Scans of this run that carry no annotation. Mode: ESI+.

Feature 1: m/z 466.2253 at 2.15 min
Peak m/z | rel. int.
102.0535 | 0.15
110.0682 | 0.20
127.0358 | 0.16
127.0851 | 0.16
132.0792 | 0.15
134.0453 | 0.14
145.0993 | 0.16
152.8166 | 0.16
155.9908 | 0.14
181.0604 | 0.14
188.0701 | 1.00
197.0553 | 0.14
230.1189 | 0.14
252.0979 | 0.16
254.1026 | 0.14
259.1021 | 0.19
289.1340 | 0.14
321.1685 | 0.15
323.1309 | 0.18
380.2032 | 0.16
463.1076 | 0.14
466.2229 | 0.21

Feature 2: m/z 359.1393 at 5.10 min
Peak m/z | rel. int.
98.9771 | 0.06
126.0562 | 0.06
146.0611 | 0.06
155.1155 | 0.06
159.1122 | 0.05
170.1060 | 0.06
176.0188 | 0.06
179.0569 | 0.05
183.0707 | 0.13
184.0983 | 0.05
188.9608 | 0.05
198.0907 | 1.00
199.0921 | 0.15
214.1195 | 0.06
219.9680 | 0.05
237.1254 | 0.05
239.9962 | 0.05
257.1153 | 0.05
285.1622 | 0.05
286.1937 | 0.05
309.0333 | 0.05
331.1234 | 0.06

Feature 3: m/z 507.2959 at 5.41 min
Peak m/z | rel. int.
81.0477 | 0.05
120.0801 | 0.07
149.0204 | 0.05
162.0621 | 0.05
176.9536 | 0.05
183.1473 | 0.04
223.1816 | 0.05
239.0670 | 0.06
242.1599 | 0.05
244.1313 | 0.04
244.1781 | 0.04
263.1544 | 0.05
264.1342 | 0.25
265.1392 | 0.08
266.1504 | 1.00
267.1546 | 0.13
283.0278 | 0.05
284.1630 | 0.09
307.9020 | 0.04
341.1055 | 0.05
342.0975 | 0.04
505.3235 | 0.04

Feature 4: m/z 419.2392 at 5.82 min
Peak m/z | rel. int.
115.0943 | 0.08
119.0975 | 0.12
120.0828 | 0.08
120.9771 | 0.09
123.0986 | 0.09
136.9275 | 0.08
183.1205 | 0.08
188.1528 | 0.09
196.9464 | 0.10
199.0696 | 0.08
216.0321 | 0.08
239.0179 | 0.11
253.1400 | 0.09
267.0595 | 0.08
271.0016 | 0.09
285.0717 | 0.10
303.1764 | 0.08
309.1418 | 0.09
332.1697 | 0.08
351.1616 | 0.10
417.2487 | 0.08
419.2397 | 1.00

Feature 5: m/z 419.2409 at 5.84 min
Peak m/z | rel. int.
131.0146 | 0.10
134.0723 | 0.08
139.0435 | 0.09
145.0517 | 0.09
199.0616 | 0.08
201.0946 | 0.08
203.0558 | 0.10
205.0749 | 0.12
209.1143 | 0.08
214.0735 | 0.10
225.1117 | 0.11
246.9824 | 0.09
249.0235 | 0.10
259.0321 | 0.10
287.9999 | 0.10
299.1270 | 0.09
307.0732 | 0.09
315.1941 | 0.08
325.1421 | 0.10
345.1903 | 0.09
383.1089 | 0.08
419.2411 | 1.00

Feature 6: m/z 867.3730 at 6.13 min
Peak m/z | rel. int.
437.1881 | 0.11
453.1671 | 1.00
453.5410 | 0.04
454.1732 | 0.36
455.1654 | 0.15

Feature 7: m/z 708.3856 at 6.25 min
Peak m/z | rel. int.
151.0085 | 0.10
154.1196 | 0.08
184.0689 | 0.07
185.0763 | 0.08
271.1722 | 0.07
285.7908 | 0.08
306.1714 | 0.08
312.1274 | 0.07
326.2836 | 0.08
366.6969 | 0.07
428.2811 | 0.07
436.8436 | 0.09
437.1927 | 1.00
437.2578 | 0.09
438.1959 | 0.30
438.2699 | 0.08
455.2870 | 0.07
593.2553 | 0.09
597.9419 | 0.07
613.2637 | 0.08
671.0710 | 0.07
705.2523 | 0.07

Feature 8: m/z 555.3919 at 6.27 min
Peak m/z | rel. int.
149.0264 | 0.05
159.0727 | 0.04
162.0735 | 0.04
186.0928 | 0.04
226.9185 | 0.05
232.1620 | 0.04
270.1848 | 0.28
271.1163 | 0.04
271.1897 | 0.07
272.1997 | 0.80
272.2635 | 0.05
273.2028 | 0.06
274.2381 | 0.07
275.2299 | 0.05
284.2001 | 1.00
285.2045 | 0.24
286.2067 | 0.09
288.1445 | 0.07
288.1938 | 0.48
289.2004 | 0.06
357.1437 | 0.05
381.1380 | 0.06

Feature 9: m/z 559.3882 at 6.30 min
Peak m/z | rel. int.
89.0462 | 0.10
109.0217 | 0.08
168.1002 | 0.08
181.1059 | 0.08
201.0267 | 0.09
270.1860 | 0.40
271.1879 | 0.21
272.2003 | 1.00
273.2032 | 0.13
284.2041 | 0.13
285.2012 | 0.08
286.2057 | 0.09
287.9623 | 0.08
288.1952 | 0.95
289.1968 | 0.28
291.8820 | 0.09
292.1651 | 0.22
292.2252 | 0.09
294.1803 | 0.08
367.1079 | 0.08
378.9059 | 0.08
432.9794 | 0.08

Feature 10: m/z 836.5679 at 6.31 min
Peak m/z | rel. int.
128.8798 | 0.07
151.0071 | 0.05
164.9193 | 0.05
173.2187 | 0.06
253.1971 | 0.05
253.8935 | 0.05
285.1961 | 0.06
290.1965 | 0.05
292.1672 | 0.58
292.2252 | 0.05
293.1689 | 0.15
294.1825 | 1.00
295.1857 | 0.36
295.2423 | 0.06
296.1853 | 0.08
312.1920 | 0.06
313.1914 | 0.05
426.7681 | 0.05
427.2734 | 0.05
565.3708 | 0.10
591.1456 | 0.05
673.7769 | 0.05

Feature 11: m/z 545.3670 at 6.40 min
Peak m/z | rel. int.
89.0576 | 0.15
129.1081 | 0.12
131.0033 | 0.17
151.0161 | 0.12
177.0679 | 0.15
194.0340 | 0.13
223.8569 | 0.12
231.1127 | 0.12
245.0026 | 0.14
260.1693 | 0.15
270.1913 | 0.12
271.1858 | 0.16
272.2031 | 1.00
273.2021 | 0.12
274.1893 | 0.19
328.1071 | 0.13
341.2241 | 0.13
371.9580 | 0.15
418.1843 | 0.15
428.2528 | 0.12
479.0639 | 0.13
545.3641 | 0.87

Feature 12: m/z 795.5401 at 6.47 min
Peak m/z | rel. int.
117.0925 | 0.08
140.0715 | 0.11
203.1032 | 0.09
286.9875 | 0.08
343.2637 | 0.08
353.2054 | 0.08
379.2843 | 0.08
388.1706 | 0.08
437.1954 | 0.08
444.2735 | 0.08
460.9274 | 0.08
490.8245 | 0.08
492.2525 | 0.09
493.1703 | 0.10
617.4188 | 0.10
674.2758 | 0.09
695.6587 | 0.09
729.7275 | 0.09
760.0168 | 0.08
775.3177 | 0.08
791.5930 | 0.09
795.5414 | 1.00

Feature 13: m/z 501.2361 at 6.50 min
Peak m/z | rel. int.
120.9530 | 0.09
179.7839 | 0.10
184.1360 | 0.13
198.1422 | 0.10
201.0406 | 0.09
223.1046 | 0.10
227.1010 | 0.09
236.9295 | 0.10
239.0916 | 0.09
240.0301 | 0.09
249.0511 | 0.10
317.0454 | 0.10
317.1356 | 0.26
335.1497 | 1.00
342.1013 | 0.09
350.4144 | 0.10
353.1620 | 0.49
354.1610 | 0.21
355.1813 | 0.09
409.1869 | 0.69
410.1827 | 0.16
441.1704 | 0.09

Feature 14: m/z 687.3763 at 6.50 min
Peak m/z | rel. int.
317.1435 | 0.05
335.1519 | 0.25
336.1553 | 0.05
353.1639 | 0.15
409.1886 | 1.00
410.1890 | 0.18
595.3332 | 0.06

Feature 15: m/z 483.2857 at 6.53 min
Peak m/z | rel. int.
107.0486 | 0.18
131.0713 | 0.12
149.0570 | 0.19
163.1117 | 0.10
177.1205 | 0.10
204.0639 | 0.13
205.0956 | 0.39
207.0708 | 0.11
280.0860 | 0.14
286.1704 | 0.11
297.0973 | 0.19
298.2115 | 0.11
317.1439 | 0.11
320.1398 | 0.11
335.2021 | 0.11
353.1239 | 0.87
353.2137 | 0.13
354.1311 | 0.22
355.1104 | 0.11
409.1885 | 1.00
409.2426 | 0.12
410.1889 | 0.27

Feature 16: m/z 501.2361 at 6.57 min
Peak m/z | rel. int.
95.0831 | 0.10
164.9243 | 0.12
169.1507 | 0.10
199.9568 | 0.11
206.2004 | 0.10
236.9601 | 0.11
252.1320 | 0.09
301.1806 | 0.13
302.1755 | 0.13
317.1397 | 0.49
318.1452 | 0.15
333.0942 | 0.10
335.1516 | 1.00
336.1494 | 0.22
337.1567 | 0.13
339.1391 | 0.10
353.1647 | 0.38
354.1675 | 0.13
401.1599 | 0.10
409.1864 | 0.50
410.1962 | 0.36
413.1917 | 0.10

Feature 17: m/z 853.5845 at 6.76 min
Peak m/z | rel. int.
97.9929 | 0.14
102.0948 | 0.12
132.9354 | 0.13
161.0217 | 0.14
166.9735 | 0.15
176.1644 | 0.13
253.1028 | 0.12
259.1763 | 0.15
311.3275 | 0.12
430.1432 | 0.12
453.8889 | 0.14
475.2124 | 0.14
479.2947 | 0.12
525.1472 | 0.13
643.3193 | 0.12
704.2875 | 0.14
710.4576 | 0.13
728.0779 | 0.13
774.5355 | 0.12
808.0355 | 0.15
832.6318 | 0.12
853.5870 | 1.00

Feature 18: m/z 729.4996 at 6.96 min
Peak m/z | rel. int.
99.0425 | 0.06
102.0726 | 0.07
104.9241 | 0.07
113.8566 | 0.06
174.0781 | 0.06
373.1626 | 0.06
376.2459 | 1.00
377.2465 | 0.22
377.3151 | 0.06
378.2536 | 0.08
379.2081 | 0.11
389.2831 | 0.07
476.2786 | 0.06
496.0149 | 0.06
525.2224 | 0.11
526.2196 | 0.06
556.2532 | 0.06
591.5234 | 0.10
604.1854 | 0.06
665.1672 | 0.07
695.3527 | 0.16
696.3567 | 0.07

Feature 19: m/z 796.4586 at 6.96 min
Peak m/z | rel. int.
120.0791 | 0.09
170.9423 | 0.08
224.0412 | 0.09
271.0970 | 0.10
302.1636 | 0.08
355.1484 | 0.08
362.3967 | 0.10
377.1323 | 0.09
403.2219 | 0.08
427.1383 | 0.09
428.2237 | 0.08
443.2027 | 1.00
444.2066 | 0.35
445.2053 | 0.23
445.2705 | 0.10
467.1942 | 0.10
487.2295 | 0.09
496.2053 | 0.10
519.1641 | 0.09
695.3589 | 0.09
707.0010 | 0.09
793.5166 | 0.09

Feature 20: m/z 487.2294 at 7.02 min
Peak m/z | rel. int.
77.0833 | 0.16
89.0596 | 0.11
98.0618 | 0.13
103.0369 | 0.12
133.0408 | 0.13
133.0843 | 0.12
191.1400 | 0.15
197.1255 | 0.10
202.1108 | 0.11
225.1198 | 0.12
234.1872 | 0.11
253.2197 | 0.13
262.1739 | 0.12
283.0453 | 0.11
315.2083 | 0.11
351.0954 | 0.12
357.1556 | 0.11
367.2887 | 0.10
371.1563 | 0.12
413.1624 | 0.12
485.4681 | 0.11
487.2317 | 1.00

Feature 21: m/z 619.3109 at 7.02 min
Peak m/z | rel. int.
111.0362 | 0.08
192.1886 | 0.09
221.0343 | 0.09
239.1230 | 0.08
249.1553 | 0.09
250.8810 | 0.08
283.1222 | 0.08
316.2220 | 0.09
319.2296 | 0.13
320.2061 | 0.17
321.1995 | 0.14
321.9570 | 0.08
322.2122 | 0.26
371.2145 | 0.08
374.2402 | 0.11
407.0955 | 0.09
456.2847 | 0.08
499.3601 | 0.13
531.2462 | 0.09
616.8780 | 0.09
617.2978 | 0.08
619.3101 | 1.00

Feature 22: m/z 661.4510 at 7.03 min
Peak m/z | rel. int.
120.0826 | 0.12
124.0757 | 0.15
132.1046 | 0.14
133.0820 | 0.15
152.1149 | 0.14
172.0670 | 0.13
212.8885 | 0.12
267.1251 | 0.12
298.2149 | 0.23
323.3639 | 0.18
361.2360 | 0.13
363.2981 | 0.11
363.3410 | 0.21
367.3686 | 0.12
377.2824 | 0.12
451.0132 | 0.18
467.1987 | 0.14
489.8889 | 0.17
492.8943 | 0.11
523.4902 | 0.23
561.3840 | 0.30
661.4446 | 1.00

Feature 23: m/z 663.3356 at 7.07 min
Peak m/z | rel. int.
113.0032 | 0.06
131.0031 | 0.07
145.0299 | 0.08
240.2336 | 0.06
287.1802 | 0.09
298.2201 | 0.11
300.2268 | 0.07
335.2273 | 0.07
341.1058 | 0.06
361.3222 | 0.07
363.3380 | 0.06
367.3700 | 0.14
371.1717 | 0.06
433.2276 | 0.07
466.2616 | 0.06
520.9768 | 0.07
552.3280 | 0.07
584.7202 | 0.07
615.2486 | 0.07
640.7237 | 0.06
661.4481 | 0.45
663.3331 | 1.00

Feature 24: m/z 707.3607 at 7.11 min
Peak m/z | rel. int.
93.0657 | 0.05
99.1179 | 0.06
114.0390 | 0.05
169.1044 | 0.05
279.0059 | 0.05
279.1653 | 0.05
285.2466 | 0.05
364.7883 | 0.05
365.1330 | 0.25
366.1440 | 0.09
368.3683 | 0.05
391.8464 | 0.05
396.9312 | 0.06
421.3116 | 0.05
495.2179 | 0.05
563.5013 | 0.10
605.4676 | 0.05
607.4334 | 0.08
630.2903 | 0.05
649.3121 | 0.05
700.1719 | 0.05
707.3624 | 1.00

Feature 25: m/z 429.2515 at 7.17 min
Peak m/z | rel. int.
84.0787 | 0.17
109.0507 | 0.13
115.9747 | 0.16
132.0997 | 0.22
136.1192 | 0.16
140.1189 | 0.15
149.0130 | 0.17
160.0742 | 0.19
165.0862 | 0.36
165.1262 | 0.14
167.9790 | 0.17
175.9820 | 0.14
199.9767 | 0.15
268.0547 | 0.13
293.1672 | 0.19
317.2417 | 0.15
319.1911 | 0.33
324.3185 | 0.26
337.2027 | 1.00
338.2063 | 0.23
355.2168 | 0.26
403.2054 | 0.14

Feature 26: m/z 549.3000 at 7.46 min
Peak m/z | rel. int.
71.0669 | 0.07
97.1034 | 0.07
104.9923 | 0.08
149.0193 | 0.08
155.1083 | 0.08
161.9688 | 0.09
215.1104 | 0.09
227.1344 | 0.07
233.1096 | 0.22
233.1630 | 0.08
238.0236 | 0.07
278.9662 | 0.09
296.1534 | 0.08
305.1670 | 0.07
321.1689 | 0.07
379.1687 | 1.00
380.1726 | 0.22
382.1793 | 0.08
410.2997 | 0.07
491.2663 | 0.07
492.2824 | 0.16
549.3081 | 0.11

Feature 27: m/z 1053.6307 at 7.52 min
Peak m/z | rel. int.
152.0754 | 0.09
188.9828 | 0.10
359.2770 | 0.11
363.2784 | 0.10
375.2925 | 0.11
376.1826 | 0.10
379.1788 | 0.16
389.0414 | 0.08
390.2383 | 0.10
454.8539 | 0.09
528.3122 | 0.09
547.3333 | 0.08
549.2978 | 1.00
549.3741 | 0.16
550.2981 | 0.55
551.3008 | 0.22
562.3359 | 0.09
567.2208 | 0.09
614.2972 | 0.09
649.0128 | 0.10
764.2717 | 0.09
957.1347 | 0.10

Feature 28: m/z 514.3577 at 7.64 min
Peak m/z | rel. int.
99.0780 | 0.31
108.0813 | 0.42
115.0740 | 0.30
117.0904 | 1.00
133.0870 | 0.44
157.1191 | 0.30
177.1105 | 0.67
186.1229 | 0.30
215.1245 | 0.30
233.1749 | 0.65
242.2839 | 0.50
257.2495 | 0.34
272.1418 | 0.33
327.1996 | 0.59
371.2406 | 0.32
379.2101 | 0.32
383.1900 | 0.33
389.2478 | 0.37
426.0784 | 0.31
447.2915 | 0.43
448.3061 | 0.36
495.3891 | 0.40

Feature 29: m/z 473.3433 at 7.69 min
Peak m/z | rel. int.
56.0867 | 0.07
140.0673 | 0.17
151.1429 | 0.08
167.0709 | 0.07
179.0971 | 0.08
180.1175 | 0.10
189.0349 | 0.07
205.1231 | 0.09
211.0575 | 0.08
219.1466 | 0.08
261.1254 | 0.09
280.1894 | 0.08
281.1422 | 0.08
281.1819 | 0.07
284.0526 | 0.09
304.1572 | 0.07
307.2332 | 0.10
347.1540 | 0.09
362.1623 | 0.07
449.1950 | 0.08
471.2511 | 0.07
473.3429 | 1.00

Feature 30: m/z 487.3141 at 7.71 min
Peak m/z | rel. int.
67.9790 | 0.22
123.0767 | 0.24
133.0062 | 0.24
177.0917 | 0.22
189.1306 | 0.22
194.0808 | 0.23
202.1247 | 0.22
211.0937 | 0.23
223.0958 | 0.21
245.1257 | 0.73
273.1198 | 0.34
274.1022 | 0.28
291.1346 | 0.38
291.1762 | 0.24
313.1924 | 0.27
319.6956 | 0.21
358.0763 | 0.25
384.2845 | 0.28
404.0004 | 0.21
414.4034 | 0.24
429.3278 | 0.21
487.3128 | 1.00

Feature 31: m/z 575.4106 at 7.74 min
Peak m/z | rel. int.
129.0694 | 0.10
133.0887 | 0.10
194.1139 | 0.09
195.1261 | 0.10
201.9606 | 0.12
236.0309 | 0.09
251.0884 | 0.09
261.0127 | 0.12
275.0913 | 0.11
355.2077 | 0.10
397.1765 | 0.10
401.9010 | 0.10
433.2440 | 0.10
442.9763 | 0.08
446.3425 | 0.09
472.2862 | 0.10
513.3143 | 0.12
534.9906 | 0.10
544.2726 | 0.09
573.3145 | 0.10
573.3972 | 0.10
575.4105 | 1.00

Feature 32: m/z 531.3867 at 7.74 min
Peak m/z | rel. int.
135.1191 | 0.09
137.0625 | 0.08
151.1476 | 0.08
163.0787 | 0.08
176.1455 | 0.09
189.1304 | 0.09
201.1309 | 0.09
217.1205 | 0.09
217.1937 | 0.09
220.1657 | 0.10
233.2021 | 0.12
308.2407 | 0.09
311.2180 | 0.11
328.0667 | 0.09
339.0894 | 0.08
356.1825 | 0.10
365.1906 | 0.15
474.2804 | 0.11
475.3412 | 0.08
491.2528 | 0.09
511.3927 | 0.08
531.3821 | 1.00

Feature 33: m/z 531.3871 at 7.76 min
Peak m/z | rel. int.
97.0681 | 0.10
107.0875 | 0.14
111.0780 | 0.12
121.0670 | 0.11
131.0532 | 0.11
135.1173 | 0.11
140.0579 | 0.11
153.1297 | 0.14
155.1380 | 0.20
161.1324 | 0.10
180.0988 | 0.10
197.1281 | 0.09
205.1274 | 0.12
262.1447 | 0.10
269.1431 | 0.10
280.1461 | 0.11
321.2258 | 0.11
366.1945 | 0.12
415.2983 | 0.12
470.3101 | 0.10
529.8445 | 0.10
531.3860 | 1.00

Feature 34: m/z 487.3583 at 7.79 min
Peak m/z | rel. int.
132.9903 | 0.04
155.0242 | 0.06
168.1004 | 0.05
182.1134 | 0.05
208.9591 | 0.05
239.0983 | 0.04
242.2873 | 0.05
246.1198 | 0.05
246.9823 | 0.07
257.1000 | 0.05
271.0349 | 0.05
293.1778 | 0.05
312.1872 | 0.05
321.2403 | 0.05
339.2328 | 0.05
348.2478 | 0.05
376.2432 | 0.05
389.2342 | 0.04
441.3218 | 0.05
452.7499 | 0.05
465.2198 | 0.04
487.3587 | 1.00

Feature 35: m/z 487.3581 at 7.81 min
Peak m/z | rel. int.
79.0539 | 0.08
132.0998 | 0.08
165.0930 | 0.08
166.1214 | 0.06
171.1163 | 0.07
199.0277 | 0.05
210.1127 | 0.05
221.0812 | 0.05
223.1106 | 0.06
228.2291 | 0.07
242.2809 | 0.05
263.1239 | 0.06
267.1732 | 0.05
303.1420 | 0.05
306.9996 | 0.07
307.9233 | 0.08
318.1724 | 0.05
376.2580 | 0.06
377.2708 | 0.06
406.2169 | 0.05
482.4672 | 0.05
487.3599 | 1.00

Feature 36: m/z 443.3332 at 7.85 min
Peak m/z | rel. int.
95.0817 | 0.06
109.0985 | 0.05
117.0951 | 0.06
129.0560 | 0.06
131.0851 | 0.07
135.1170 | 0.06
149.1067 | 0.05
181.1206 | 0.10
185.0466 | 0.06
194.1224 | 0.06
208.1340 | 0.09
208.1580 | 0.07
210.1302 | 0.08
218.2470 | 0.05
227.1542 | 0.06
230.0709 | 0.05
279.1547 | 0.14
282.1885 | 0.12
340.3192 | 0.09
349.2017 | 0.06
355.2419 | 0.06
443.3336 | 1.00

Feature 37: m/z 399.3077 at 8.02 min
Peak m/z | rel. int.
91.0555 | 0.07
105.0710 | 0.06
107.0837 | 0.09
123.1189 | 0.08
135.0849 | 0.11
139.0507 | 0.07
157.0882 | 0.07
161.1328 | 0.06
166.0578 | 0.06
169.9797 | 0.06
185.1470 | 0.08
192.9420 | 0.07
194.9380 | 0.06
219.1088 | 0.06
234.9548 | 0.07
235.1529 | 0.09
256.2946 | 0.06
285.1067 | 0.11
286.2958 | 0.06
366.4071 | 0.06
397.2374 | 0.28
399.3080 | 1.00

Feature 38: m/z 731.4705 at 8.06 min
Peak m/z | rel. int.
102.9724 | 0.07
184.0691 | 0.07
214.1579 | 0.07
218.1562 | 0.07
230.8407 | 0.08
231.0794 | 0.08
242.2039 | 0.10
246.8637 | 0.08
269.1531 | 0.08
309.1355 | 0.08
325.2757 | 0.08
330.9109 | 0.08
351.9564 | 0.07
374.2327 | 0.08
376.2619 | 0.10
377.2288 | 1.00
378.2359 | 0.24
379.2317 | 0.11
590.5223 | 0.11
591.5312 | 0.13
727.4227 | 0.14
728.4248 | 0.15

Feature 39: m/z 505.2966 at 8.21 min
Peak m/z | rel. int.
112.0775 | 1.00
163.0814 | 0.87
175.1486 | 0.69
191.9956 | 0.71
193.1128 | 0.71
208.1293 | 0.68
232.1320 | 0.79
236.1289 | 0.73
243.0759 | 0.63
249.1834 | 0.61
260.1337 | 0.61
321.2401 | 0.61
335.1187 | 0.67
341.1319 | 0.64
388.2737 | 0.68
395.1647 | 0.75
406.2973 | 0.68
436.2870 | 0.64
445.2685 | 0.63
448.8623 | 0.65
503.2776 | 0.67
503.4032 | 0.64

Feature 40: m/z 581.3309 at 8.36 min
Peak m/z | rel. int.
107.0814 | 0.16
112.0439 | 0.16
139.0458 | 0.16
175.0676 | 0.17
211.0966 | 1.00
211.1278 | 0.17
212.0959 | 0.25
212.1291 | 0.16
231.1306 | 0.24
251.0902 | 0.26
266.1852 | 0.22
267.1153 | 0.18
290.1799 | 0.17
293.1695 | 0.25
309.1424 | 0.18
343.1508 | 0.21
435.3091 | 0.41
444.2709 | 0.16
497.2747 | 0.17
520.2563 | 0.17
579.3065 | 0.17
579.3650 | 0.18

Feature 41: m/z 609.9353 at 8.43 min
Peak m/z | rel. int.
81.0318 | 0.36
137.1047 | 0.59
157.1033 | 0.36
175.1321 | 0.80
186.1218 | 0.77
193.1432 | 0.29
211.8774 | 0.35
215.1442 | 0.53
233.1747 | 0.44
244.1618 | 0.32
278.0973 | 0.31
282.1477 | 0.45
291.2265 | 0.50
313.1987 | 0.39
331.2076 | 0.35
353.2670 | 1.00
354.2725 | 0.30
389.2532 | 0.60
418.2981 | 0.30
448.2924 | 0.35
505.3444 | 0.31
606.3529 | 0.30

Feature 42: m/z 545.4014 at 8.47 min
Peak m/z | rel. int.
110.9293 | 0.13
125.0941 | 0.12
143.0869 | 0.13
157.0830 | 0.12
164.9272 | 0.11
167.1393 | 0.12
173.0541 | 0.12
193.0466 | 0.13
264.1184 | 0.12
299.0411 | 0.11
319.0138 | 0.12
320.1972 | 0.12
321.1691 | 0.14
340.8201 | 0.13
361.1603 | 0.11
363.1616 | 0.11
374.2079 | 0.10
400.3291 | 0.10
464.2942 | 0.12
493.2694 | 0.15
543.3604 | 0.17
545.3995 | 1.00

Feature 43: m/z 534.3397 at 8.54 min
Peak m/z | rel. int.
88.0735 | 0.04
108.9347 | 0.03
124.0868 | 0.03
222.1114 | 0.03
232.0202 | 0.03
234.1477 | 0.03
235.1648 | 0.03
279.1757 | 0.03
298.2304 | 0.03
318.0169 | 0.03
336.1497 | 0.03
358.7994 | 0.04
366.1521 | 0.04
422.2147 | 0.25
422.2789 | 0.03
423.2169 | 0.08
459.5007 | 0.04
478.0549 | 0.03
478.2773 | 0.06
530.4722 | 0.03
532.3827 | 0.03
534.3396 | 1.00

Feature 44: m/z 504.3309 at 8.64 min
Peak m/z | rel. int.
125.0919 | 0.07
135.0801 | 0.07
150.1232 | 0.07
165.0846 | 0.09
179.0693 | 0.07
181.1210 | 0.18
186.0974 | 0.08
197.0800 | 0.14
199.1000 | 0.08
208.1725 | 0.08
217.1150 | 0.07
219.0820 | 0.07
236.1240 | 0.17
250.9629 | 0.11
276.1182 | 0.10
332.1872 | 0.12
334.1407 | 0.08
336.1496 | 0.07
390.1959 | 0.09
392.2068 | 0.26
501.3743 | 0.20
504.3309 | 1.00

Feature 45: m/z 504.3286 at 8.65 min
Peak m/z | rel. int.
108.9926 | 0.07
150.1309 | 0.10
151.0742 | 0.13
179.0676 | 0.08
182.0891 | 0.07
197.0817 | 0.36
208.0919 | 0.14
208.1292 | 0.11
215.8161 | 0.08
223.1492 | 0.07
236.1275 | 0.25
239.0950 | 0.12
262.1864 | 0.07
276.1163 | 0.14
323.2025 | 0.08
332.1812 | 0.08
334.1766 | 0.07
335.1112 | 0.07
392.2021 | 0.56
477.8237 | 0.08
502.3701 | 0.12
504.3278 | 1.00

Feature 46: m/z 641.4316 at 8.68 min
Peak m/z | rel. int.
62.0120 | 0.14
124.0798 | 0.14
157.1036 | 0.21
175.1324 | 0.21
186.1248 | 0.37
191.1285 | 0.13
233.1746 | 0.13
251.1827 | 0.15
264.1743 | 0.13
273.1854 | 0.22
313.1954 | 0.13
360.2383 | 0.13
387.2318 | 0.17
389.2592 | 0.16
446.2456 | 0.13
447.2842 | 0.28
503.3220 | 0.19
527.1930 | 0.13
563.3730 | 0.23
603.4220 | 0.14
621.4149 | 0.16
641.4306 | 1.00

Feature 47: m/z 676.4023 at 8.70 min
Peak m/z | rel. int.
147.1155 | 0.18
176.0744 | 0.16
209.1486 | 0.17
232.1713 | 0.17
255.1241 | 0.16
260.1615 | 0.20
306.1706 | 0.43
307.1725 | 0.35
308.1747 | 0.17
324.1763 | 0.27
491.0946 | 0.23
515.4607 | 0.17
535.3912 | 0.17
539.4512 | 0.20
551.3264 | 0.18
556.3522 | 0.33
598.6662 | 0.16
616.3774 | 0.50
617.3217 | 0.16
637.2977 | 0.16
641.9223 | 0.17
676.4019 | 1.00

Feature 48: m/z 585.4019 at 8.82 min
Peak m/z | rel. int.
80.9208 | 0.11
207.1411 | 0.17
216.1336 | 0.29
217.1326 | 0.17
234.1475 | 0.29
235.1390 | 0.16
239.1609 | 0.17
244.1317 | 0.15
260.1595 | 0.16
262.1463 | 0.32
280.1526 | 0.48
283.2593 | 0.19
298.1617 | 0.30
354.2243 | 0.27
385.2200 | 0.17
410.2640 | 0.16
421.2562 | 1.00
422.2545 | 0.16
423.2616 | 0.12
437.3205 | 0.25
528.3343 | 0.14
583.3803 | 0.58

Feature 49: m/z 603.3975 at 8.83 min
Peak m/z | rel. int.
256.1199 | 0.07
269.1504 | 0.09
270.1521 | 0.08
279.1990 | 0.09
309.1975 | 0.07
325.2102 | 0.16
335.2647 | 0.09
353.2049 | 0.12
361.2088 | 0.11
390.1936 | 0.07
407.2067 | 0.17
409.2697 | 0.15
429.2777 | 0.07
448.2753 | 0.09
491.2762 | 0.19
492.2790 | 0.10
521.3979 | 0.20
522.4047 | 0.08
543.3754 | 0.43
544.3780 | 0.09
576.3994 | 0.07
603.3961 | 1.00

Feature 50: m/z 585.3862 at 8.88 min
Peak m/z | rel. int.
235.1251 | 0.12
239.1575 | 0.17
278.1383 | 0.09
281.1382 | 0.11
302.2080 | 0.11
317.1827 | 0.14
318.2006 | 0.15
335.1931 | 0.15
357.1849 | 0.14
385.2166 | 0.21
389.2413 | 0.10
413.2425 | 0.16
421.2549 | 1.00
422.2611 | 0.41
423.2692 | 0.18
437.3186 | 0.40
473.2607 | 0.10
518.2079 | 0.09
525.3610 | 0.14
528.3275 | 0.26
583.3809 | 0.59
585.3881 | 0.53

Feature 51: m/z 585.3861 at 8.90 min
Peak m/z | rel. int.
184.8871 | 0.16
232.1260 | 0.23
234.1476 | 0.14
242.1295 | 0.16
245.7934 | 0.14
263.1268 | 0.30
278.1371 | 0.22
296.1479 | 0.18
317.1846 | 0.18
325.2038 | 0.15
334.2097 | 0.16
335.1988 | 0.16
337.2057 | 0.15
357.1893 | 0.17
421.2554 | 1.00
422.2589 | 0.67
423.2560 | 0.17
437.3274 | 0.16
525.3688 | 0.24
528.3298 | 0.15
583.3818 | 0.25
585.3879 | 0.42

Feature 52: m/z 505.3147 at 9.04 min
Peak m/z | rel. int.
50.9330 | 0.13
79.0701 | 0.10
97.0977 | 0.12
134.9648 | 0.10
149.0148 | 0.11
181.1198 | 0.12
205.1720 | 0.10
214.1698 | 0.10
223.2033 | 0.14
230.1498 | 0.14
234.1906 | 0.11
237.1111 | 0.43
238.1150 | 0.14
256.1292 | 0.10
263.1215 | 0.10
305.1746 | 0.10
364.3337 | 0.10
393.1850 | 0.15
481.1421 | 0.13
488.5089 | 0.10
502.3010 | 0.12
505.3119 | 1.00

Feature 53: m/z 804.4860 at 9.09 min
Peak m/z | rel. int.
103.0752 | 0.15
157.1252 | 0.24
184.0732 | 0.15
260.1594 | 0.21
309.1422 | 0.17
311.1869 | 0.16
315.2045 | 0.14
347.0541 | 0.14
353.8682 | 0.14
356.2805 | 0.16
361.1828 | 0.14
394.3454 | 0.14
405.2242 | 0.15
488.3173 | 0.17
549.4800 | 0.14
595.2810 | 0.17
684.4555 | 0.18
744.4517 | 0.17
800.5306 | 0.18
801.4994 | 0.26
802.4711 | 0.51
804.4862 | 1.00

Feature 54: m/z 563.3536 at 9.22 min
Peak m/z | rel. int.
121.0228 | 0.13
137.0788 | 0.15
148.8760 | 0.14
160.0364 | 0.14
175.0812 | 0.16
198.0976 | 0.14
199.1286 | 0.14
237.1347 | 0.14
278.1795 | 0.13
279.1120 | 0.14
337.0892 | 0.16
340.1104 | 0.16
448.2671 | 0.32
449.2720 | 0.26
449.3083 | 0.15
451.2259 | 0.20
503.3523 | 0.14
504.3464 | 0.16
560.3918 | 0.40
561.3291 | 0.19
561.3978 | 0.27
563.3536 | 1.00

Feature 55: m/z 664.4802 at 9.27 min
Peak m/z | rel. int.
81.0692 | 0.23
144.0715 | 0.16
211.2074 | 0.18
337.2786 | 0.21
353.2720 | 0.20
432.7395 | 0.17
439.2102 | 0.17
440.2014 | 0.16
494.2227 | 0.17
495.2647 | 0.76
521.4489 | 0.20
523.4752 | 1.00
524.4749 | 0.17
551.3289 | 0.76
552.3307 | 0.50
553.3227 | 0.29
603.3834 | 0.18
607.3943 | 0.81
661.3889 | 0.18
661.4474 | 0.15
661.4866 | 0.17
662.4199 | 0.36

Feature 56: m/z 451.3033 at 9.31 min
Peak m/z | rel. int.
105.0322 | 0.20
107.0836 | 0.17
118.0718 | 0.19
137.0606 | 0.16
151.1065 | 0.17
190.8984 | 0.16
209.0656 | 0.15
217.0127 | 0.19
232.1263 | 0.17
284.0900 | 0.16
285.7644 | 0.27
286.9890 | 0.24
288.1925 | 0.21
337.1551 | 0.19
339.1806 | 0.26
340.1492 | 0.15
340.1805 | 0.18
381.3059 | 0.20
403.1985 | 0.17
446.5370 | 0.17
449.2856 | 0.29
451.3001 | 1.00

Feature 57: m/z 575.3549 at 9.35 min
Peak m/z | rel. int.
165.0574 | 0.16
185.0773 | 0.15
223.0900 | 0.15
224.0858 | 0.13
251.0941 | 0.15
261.1448 | 0.14
338.1279 | 0.14
348.1394 | 0.14
351.1087 | 0.22
398.8507 | 0.15
403.2076 | 0.15
460.2566 | 0.15
461.2899 | 0.23
461.3141 | 0.20
462.2906 | 0.27
463.2304 | 0.53
465.2589 | 0.14
527.3500 | 0.13
530.3391 | 0.14
572.3898 | 0.29
573.4260 | 0.28
575.3560 | 1.00

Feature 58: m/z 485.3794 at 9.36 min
Peak m/z | rel. int.
153.1265 | 0.04
179.0651 | 0.05
185.8884 | 0.05
187.1508 | 0.05
197.0777 | 0.06
207.0724 | 0.05
238.1798 | 0.06
269.8151 | 0.05
272.6996 | 0.06
274.1657 | 0.04
285.0484 | 0.06
305.1702 | 0.04
311.3479 | 0.05
312.2395 | 0.07
313.2696 | 0.05
354.9007 | 0.04
365.2059 | 0.05
365.2477 | 0.07
376.9659 | 0.04
479.2153 | 0.06
483.3802 | 0.07
485.3796 | 1.00

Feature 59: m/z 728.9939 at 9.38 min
Peak m/z | rel. int.
175.1312 | 0.16
177.1125 | 0.15
186.1207 | 0.21
232.1347 | 0.10
233.1738 | 0.11
244.1609 | 0.16
258.1684 | 0.10
297.1561 | 0.10
311.1093 | 0.12
376.1401 | 0.10
385.1887 | 0.10
444.2827 | 0.11
588.7985 | 0.10
591.5286 | 0.36
649.4583 | 0.14
685.4312 | 1.00
685.4891 | 0.17
686.4348 | 0.74
725.4203 | 0.16
726.5048 | 0.16
727.4843 | 0.22
729.0010 | 0.38

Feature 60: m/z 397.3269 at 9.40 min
Peak m/z | rel. int.
111.1135 | 0.12
117.0648 | 0.11
117.0885 | 0.05
121.1062 | 0.08
132.0975 | 0.10
156.9531 | 0.06
175.0497 | 0.09
210.0896 | 0.07
211.1571 | 0.08
225.1193 | 0.07
228.9413 | 0.10
291.8717 | 0.08
307.0030 | 0.08
317.1306 | 0.08
353.2263 | 0.10
353.3668 | 0.04
360.3441 | 0.05
361.7153 | 0.05
397.3265 | 1.00

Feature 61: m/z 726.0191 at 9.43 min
Peak m/z | rel. int.
115.0731 | 0.07
117.0908 | 0.11
157.0988 | 0.11
158.1286 | 0.12
175.1317 | 0.14
186.1217 | 0.17
215.1484 | 0.08
233.1761 | 0.08
273.1795 | 0.07
297.1293 | 0.08
302.2101 | 0.12
341.1688 | 0.07
387.2327 | 0.10
663.4495 | 0.07
663.4648 | 0.11
664.4446 | 0.08
666.4460 | 0.09
685.4342 | 1.00
686.4371 | 0.55
687.4401 | 0.13
723.4229 | 0.27
724.4339 | 0.07

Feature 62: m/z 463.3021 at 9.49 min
Peak m/z | rel. int.
110.0726 | 0.11
113.0617 | 0.13
127.8844 | 0.11
132.1023 | 0.11
141.0553 | 0.41
157.0491 | 0.18
157.0680 | 0.10
176.0655 | 0.14
271.1953 | 0.11
284.2070 | 0.10
328.8275 | 0.10
351.1784 | 0.45
352.1817 | 0.18
353.1937 | 0.26
370.0739 | 0.11
404.2925 | 0.11
423.3162 | 0.11
448.2563 | 0.10
460.4257 | 0.10
461.2365 | 0.11
461.3732 | 0.10
463.3038 | 1.00

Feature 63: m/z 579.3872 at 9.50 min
Peak m/z | rel. int.
97.1054 | 0.08
108.0835 | 0.08
146.0566 | 0.09
180.1417 | 0.08
233.1479 | 0.08
242.8509 | 0.08
243.1670 | 0.08
248.1960 | 0.08
281.2021 | 0.09
321.2689 | 0.09
326.3018 | 0.08
355.1309 | 0.12
393.2450 | 0.10
464.2599 | 0.09
465.2426 | 0.40
466.2667 | 0.09
467.2583 | 0.17
518.3803 | 0.12
540.3156 | 0.08
549.8439 | 0.08
577.3700 | 0.70
579.3881 | 1.00

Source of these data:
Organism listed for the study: Homo sapiens
MS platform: maXis
Preparation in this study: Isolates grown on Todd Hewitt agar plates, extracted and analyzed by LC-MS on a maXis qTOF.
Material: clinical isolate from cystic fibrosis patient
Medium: Todd Hewitt agar
Project: CF Strains Todd Hewitt Agar
Tags: Cystic fibrosis, bacterial isolates
